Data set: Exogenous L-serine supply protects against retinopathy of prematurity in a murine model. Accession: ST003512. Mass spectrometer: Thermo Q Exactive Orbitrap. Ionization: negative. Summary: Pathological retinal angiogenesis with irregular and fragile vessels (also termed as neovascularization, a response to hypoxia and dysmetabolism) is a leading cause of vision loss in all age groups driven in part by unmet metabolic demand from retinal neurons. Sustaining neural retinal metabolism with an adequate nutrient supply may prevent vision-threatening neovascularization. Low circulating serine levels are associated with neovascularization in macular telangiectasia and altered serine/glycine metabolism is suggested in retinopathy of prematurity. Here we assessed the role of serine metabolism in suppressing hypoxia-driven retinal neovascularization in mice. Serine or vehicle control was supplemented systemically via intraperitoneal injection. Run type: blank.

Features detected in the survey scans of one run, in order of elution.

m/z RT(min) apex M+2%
416.8633 16.78 5.3e3 -
136.0501 16.80 2.9e4 -
120.0189 16.80 2.7e4 -
90.0085 16.80 2.7e4 -
434.8374 16.80 1.9e4 -
108.0190 16.80 1.3e4 -
216.0878 16.80 1.3e4 -
176.9346 16.80 1.0e4 -
156.9349 16.80 9.5e3 -
472.7933 16.80 7.6e3 -
150.9964 16.80 6.9e3 -
295.8545 16.80 6.2e3 -
100.6809 16.80 6.2e3 -
279.6699 16.80 5.4e3 -
335.9008 16.83 1.5e4 -
176.9424 16.83 1.5e4 -
198.9819 16.83 1.1e4 -
129.0178 16.83 8.2e3 -
456.8195 16.85 2.4e4 -
235.9121 16.85 1.8e4 -
338.8861 16.85 1.7e4 -
348.9109 16.85 1.6e4 -
236.9092 16.85 1.5e4 -
254.9198 16.85 1.2e4 -
327.1897 16.85 1.1e4 -
183.0099 16.85 9.2e3 -
195.9122 16.85 8.6e3 -
87.0074 16.85 7.8e3 -
176.9497 16.85 6.4e3 -
513.1637 16.87 3.4e4 -
94.9963 16.87 2.4e4 -
378.8423 16.87 2.3e4 -
253.9225 16.87 2.0e4 -
294.8792 16.87 1.6e4 -
471.1167 16.87 1.6e4 -
396.8637 16.87 1.5e4 -
258.9198 16.87 1.0e4 -
246.9487 16.87 1.0e4 -
267.0710 16.87 9.9e3 -
276.9304 16.87 8.9e3 -
